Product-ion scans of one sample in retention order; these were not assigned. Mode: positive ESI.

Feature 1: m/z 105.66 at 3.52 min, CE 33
105.85,1.000 / 87.92,0.064 / 59.96,0.022 / 72.94,0.021 / 88.98,0.020
86.98,0.019 / 76.82,0.017 / 59.02,0.006

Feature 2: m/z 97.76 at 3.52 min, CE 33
97.86,1.000 / 68.80,0.020

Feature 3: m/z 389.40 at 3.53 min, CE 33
313.31,1.000 / 371.25,0.687 / 372.33,0.509 / 325.39,0.408 / 314.19,0.338
326.35,0.271 / 343.24,0.155 / 344.32,0.104 / 312.41,0.068 / 370.40,0.059
324.50,0.034 / 342.33,0.025

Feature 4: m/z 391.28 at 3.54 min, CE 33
372.32,1.000 / 314.20,0.745 / 326.34,0.443 / 313.29,0.380 / 373.30,0.267
344.21,0.200 / 315.29,0.127 / 327.32,0.115 / 325.42,0.069 / 148.94,0.045
345.30,0.042 / 374.34,0.026 / 328.44,0.023 / 343.27,0.023

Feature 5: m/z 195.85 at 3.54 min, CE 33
163.80,1.000 / 163.12,0.224 / 181.63,0.051 / 178.07,0.046 / 177.07,0.041

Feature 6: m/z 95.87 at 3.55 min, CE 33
95.92,1.000 / 94.97,0.648

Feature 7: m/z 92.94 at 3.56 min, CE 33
93.05,1.000 / 61.08,0.012

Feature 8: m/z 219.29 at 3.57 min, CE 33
200.26,1.000 / 88.03,0.227 / 105.91,0.216 / 101.97,0.185 / 201.22,0.137
174.28,0.055 / 69.95,0.054

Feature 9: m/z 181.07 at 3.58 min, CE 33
134.00,1.000 / 133.00,0.507 / 134.92,0.307 / 161.83,0.039 / 136.06,0.035
160.88,0.023 / 162.96,0.022

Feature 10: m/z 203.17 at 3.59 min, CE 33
158.82,1.000 / 159.95,0.235 / 185.11,0.148 / 184.43,0.049 / 167.22,0.046
174.00,0.029 / 170.04,0.026

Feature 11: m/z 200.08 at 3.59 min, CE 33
182.00,1.000 / 183.00,0.060

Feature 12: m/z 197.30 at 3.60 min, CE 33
180.01,1.000 / 164.09,0.863 / 165.15,0.846 / 181.07,0.833 / 163.05,0.643
179.03,0.348 / 165.92,0.177 / 168.03,0.150 / 178.08,0.145 / 150.07,0.082
182.11,0.056 / 136.06,0.054 / 139.93,0.050 / 152.15,0.050 / 139.11,0.044
160.70,0.034 / 138.32,0.026 / 100.36,0.026 / 151.12,0.025 / 168.96,0.023

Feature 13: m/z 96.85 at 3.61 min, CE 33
96.87,1.000 / 68.99,0.016

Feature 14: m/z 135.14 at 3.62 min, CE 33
134.98,1.000 / 88.93,0.045

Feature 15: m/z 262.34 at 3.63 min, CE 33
200.21,1.000 / 201.20,0.118 / 244.31,0.114

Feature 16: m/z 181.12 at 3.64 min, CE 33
134.05,1.000 / 133.06,0.612 / 135.06,0.244 / 163.04,0.043 / 132.10,0.040
162.02,0.029 / 161.03,0.024

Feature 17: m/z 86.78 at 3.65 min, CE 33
86.86,1.000 / 68.94,0.006

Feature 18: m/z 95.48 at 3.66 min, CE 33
95.84,1.000 / 94.92,0.823

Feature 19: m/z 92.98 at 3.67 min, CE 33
92.83,1.000 / 60.85,0.021 / 74.93,0.004 / 74.07,0.003

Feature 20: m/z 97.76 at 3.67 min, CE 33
97.82,1.000 / 68.69,0.024 / 54.86,0.017

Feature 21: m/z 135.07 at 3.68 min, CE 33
134.88,1.000 / 88.95,0.281 / 117.01,0.013 / 101.97,0.011 / 106.92,0.010
73.88,0.008

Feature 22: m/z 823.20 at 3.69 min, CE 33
661.30,1.000 / 643.32,0.438 / 629.41,0.187 / 805.29,0.104 / 659.44,0.081
357.20,0.045 / 627.44,0.025 / 804.28,0.022 / 325.29,0.022 / 628.60,0.022
791.44,0.021

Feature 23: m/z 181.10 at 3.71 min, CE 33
133.96,1.000 / 132.92,0.593 / 134.92,0.247 / 162.94,0.103 / 131.98,0.050
162.02,0.046 / 148.90,0.030 / 160.97,0.021

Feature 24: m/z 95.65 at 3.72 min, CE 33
95.81,1.000 / 83.07,0.006

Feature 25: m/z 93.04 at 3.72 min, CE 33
93.37,1.000 / 91.95,0.160

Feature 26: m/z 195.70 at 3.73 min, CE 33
163.99,1.000 / 163.22,0.431 / 178.02,0.084 / 176.99,0.073 / 181.82,0.048
134.11,0.036

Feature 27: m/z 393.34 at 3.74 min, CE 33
203.12,1.000 / 148.95,0.939 / 261.08,0.839 / 231.06,0.653 / 273.34,0.608
185.20,0.577 / 150.04,0.429 / 375.31,0.332 / 201.04,0.299 / 303.35,0.274
333.18,0.259 / 279.02,0.172 / 167.95,0.163 / 279.93,0.152 / 213.16,0.148
374.44,0.142 / 347.44,0.127 / 261.92,0.126 / 166.90,0.113 / 360.47,0.090
232.25,0.086 / 215.18,0.084

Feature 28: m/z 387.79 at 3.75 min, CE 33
369.07,1.000 / 355.34,0.855 / 371.21,0.707 / 370.23,0.543 / 213.13,0.517
341.41,0.516 / 328.48,0.297 / 342.25,0.269 / 219.09,0.251 / 327.12,0.223
215.26,0.213 / 225.24,0.196 / 358.36,0.174 / 265.31,0.171 / 330.74,0.158
324.27,0.153 / 359.84,0.151 / 214.37,0.149 / 335.12,0.141 / 249.07,0.130
315.12,0.129 / 329.60,0.129

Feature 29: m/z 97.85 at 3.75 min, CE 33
98.00,1.000 / 68.84,0.026 / 94.89,0.009

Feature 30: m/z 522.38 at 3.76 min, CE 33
329.33,1.000 / 504.39,0.556 / 328.65,0.382 / 505.35,0.311 / 503.39,0.249
330.29,0.236 / 192.13,0.192 / 331.33,0.067 / 227.25,0.060 / 193.09,0.058
313.23,0.057 / 324.42,0.049 / 311.26,0.044 / 458.39,0.042 / 502.54,0.039
325.37,0.035 / 226.23,0.033 / 457.42,0.031 / 255.17,0.031 / 164.04,0.030
459.40,0.028 / 460.49,0.025

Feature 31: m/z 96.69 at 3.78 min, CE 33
95.88,1.000 / 96.96,0.694

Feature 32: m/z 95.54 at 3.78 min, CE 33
95.85,1.000 / 67.94,0.001 / 77.01,0.001 / 67.07,0.001 / 92.88,0.001

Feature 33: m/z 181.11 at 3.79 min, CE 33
134.08,1.000 / 133.10,0.622 / 135.03,0.201 / 163.08,0.153 / 132.18,0.065
161.99,0.041 / 148.96,0.033 / 164.16,0.027 / 161.06,0.026

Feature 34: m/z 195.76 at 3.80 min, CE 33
163.88,1.000 / 163.22,0.413 / 177.97,0.070 / 177.05,0.057 / 181.87,0.046
134.06,0.033 / 179.04,0.027 / 181.25,0.020

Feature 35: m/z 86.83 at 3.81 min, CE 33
86.90,1.000 / 85.91,0.462

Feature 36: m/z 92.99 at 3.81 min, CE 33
93.03,1.000 / 63.94,0.006

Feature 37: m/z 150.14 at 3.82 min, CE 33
150.06,1.000 / 132.01,0.219 / 131.03,0.169 / 123.01,0.084 / 122.04,0.044
130.02,0.040 / 132.95,0.031 / 148.02,0.016 / 121.03,0.005

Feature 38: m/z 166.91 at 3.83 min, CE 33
134.91,1.000 / 150.07,0.842 / 149.07,0.269 / 121.02,0.147 / 148.18,0.141
120.04,0.129 / 152.87,0.102 / 138.01,0.076 / 139.04,0.075 / 134.00,0.037
123.09,0.031 / 167.09,0.026 / 135.97,0.026 / 106.93,0.023

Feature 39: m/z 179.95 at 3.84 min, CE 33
163.02,1.000 / 133.04,0.139 / 134.18,0.059 / 132.00,0.044 / 161.01,0.037

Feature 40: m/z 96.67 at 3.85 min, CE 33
97.00,1.000 / 68.98,0.008

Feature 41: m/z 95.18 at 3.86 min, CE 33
93.89,1.000 / 94.91,0.544

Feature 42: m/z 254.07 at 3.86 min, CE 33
236.99,1.000 / 148.98,0.035

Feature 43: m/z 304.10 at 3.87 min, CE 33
286.75,1.000 / 199.12,0.130 / 285.20,0.085 / 111.05,0.020

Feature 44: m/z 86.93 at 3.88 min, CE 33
86.88,1.000 / 58.92,0.006

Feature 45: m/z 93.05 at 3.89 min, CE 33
93.05,1.000 / 60.95,0.022

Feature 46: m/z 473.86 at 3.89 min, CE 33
457.37,1.000 / 412.26,0.734 / 455.23,0.630 / 413.44,0.499 / 454.41,0.498
279.36,0.452 / 280.34,0.344 / 458.43,0.339 / 428.30,0.284 / 392.90,0.281
414.52,0.279 / 281.30,0.271 / 427.10,0.257 / 438.26,0.236 / 426.45,0.233
456.18,0.201 / 437.21,0.187 / 440.68,0.187 / 434.96,0.186 / 443.23,0.182
278.36,0.172 / 231.18,0.163

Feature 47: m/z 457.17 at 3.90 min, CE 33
439.11,1.000 / 191.08,0.510 / 421.02,0.294 / 208.93,0.168 / 133.11,0.071
403.21,0.061

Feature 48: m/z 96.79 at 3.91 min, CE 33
95.81,1.000 / 96.90,0.881

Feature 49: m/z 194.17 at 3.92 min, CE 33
165.96,1.000 / 166.98,0.121 / 165.15,0.056

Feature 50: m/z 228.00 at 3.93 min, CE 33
210.92,1.000

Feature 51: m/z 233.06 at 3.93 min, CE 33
214.99,1.000 / 216.09,0.246 / 198.11,0.241 / 214.09,0.208 / 197.06,0.162
201.09,0.124 / 199.99,0.114 / 205.17,0.077 / 168.82,0.076 / 189.10,0.075
186.14,0.065 / 218.97,0.057 / 173.14,0.047 / 187.07,0.044 / 172.07,0.038
174.27,0.037 / 189.86,0.034 / 196.11,0.034 / 188.11,0.033 / 177.21,0.033
201.91,0.026 / 159.11,0.024

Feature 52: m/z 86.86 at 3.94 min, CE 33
86.84,1.000 / 68.89,0.006 / 58.94,0.005

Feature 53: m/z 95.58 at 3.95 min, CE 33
95.86,1.000 / 94.86,0.692

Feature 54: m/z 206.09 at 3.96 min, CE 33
188.93,1.000 / 187.10,0.113 / 170.00,0.033

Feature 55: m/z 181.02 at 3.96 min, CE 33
133.98,1.000 / 132.98,0.680 / 162.97,0.294 / 135.04,0.190 / 162.02,0.052
148.91,0.043 / 132.07,0.041 / 160.85,0.026 / 164.05,0.024

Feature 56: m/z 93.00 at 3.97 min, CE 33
92.97,1.000 / 73.94,0.011 / 61.07,0.009 / 61.96,0.008

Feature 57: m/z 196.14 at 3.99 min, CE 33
149.95,1.000 / 163.92,0.301 / 163.15,0.088 / 148.91,0.046 / 150.98,0.029

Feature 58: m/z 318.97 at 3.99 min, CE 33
301.23,1.000 / 300.35,0.925 / 286.06,0.260 / 275.20,0.217 / 287.01,0.208
291.37,0.201 / 290.15,0.157 / 273.34,0.152 / 283.37,0.152 / 292.48,0.134
247.24,0.124 / 231.40,0.122 / 244.31,0.113 / 282.40,0.103 / 197.62,0.098
261.06,0.094 / 241.05,0.089 / 274.31,0.088 / 167.23,0.088 / 113.05,0.081
288.03,0.080 / 302.11,0.077

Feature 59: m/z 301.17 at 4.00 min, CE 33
133.95,1.000 / 132.94,0.841 / 271.18,0.088 / 270.30,0.036 / 131.86,0.028
134.93,0.022

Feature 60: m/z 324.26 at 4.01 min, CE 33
294.16,1.000 / 189.95,0.574 / 295.32,0.272 / 293.32,0.264 / 191.13,0.101
189.09,0.068 / 172.02,0.062

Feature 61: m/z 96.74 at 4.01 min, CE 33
96.89,1.000 / 68.95,0.010

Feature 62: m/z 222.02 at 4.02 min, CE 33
204.02,1.000 / 203.09,0.961 / 205.02,0.857 / 189.97,0.702 / 191.21,0.545
207.01,0.400 / 193.13,0.389 / 193.92,0.354 / 188.99,0.306 / 165.14,0.305
177.13,0.292 / 178.06,0.275 / 175.10,0.272 / 161.04,0.188 / 176.09,0.179
90.80,0.170 / 163.23,0.167 / 206.10,0.167 / 209.09,0.166 / 145.02,0.151
208.08,0.133 / 194.97,0.128

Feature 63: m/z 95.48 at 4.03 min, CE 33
95.90,1.000 / 94.91,0.706

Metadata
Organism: Nicotiana tabacum
Method: LC-MS positive ion mode, Thermo LTQ
Strain: White Burley
Material: leaf
Data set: M-CMV infected Nicotiana tabacum
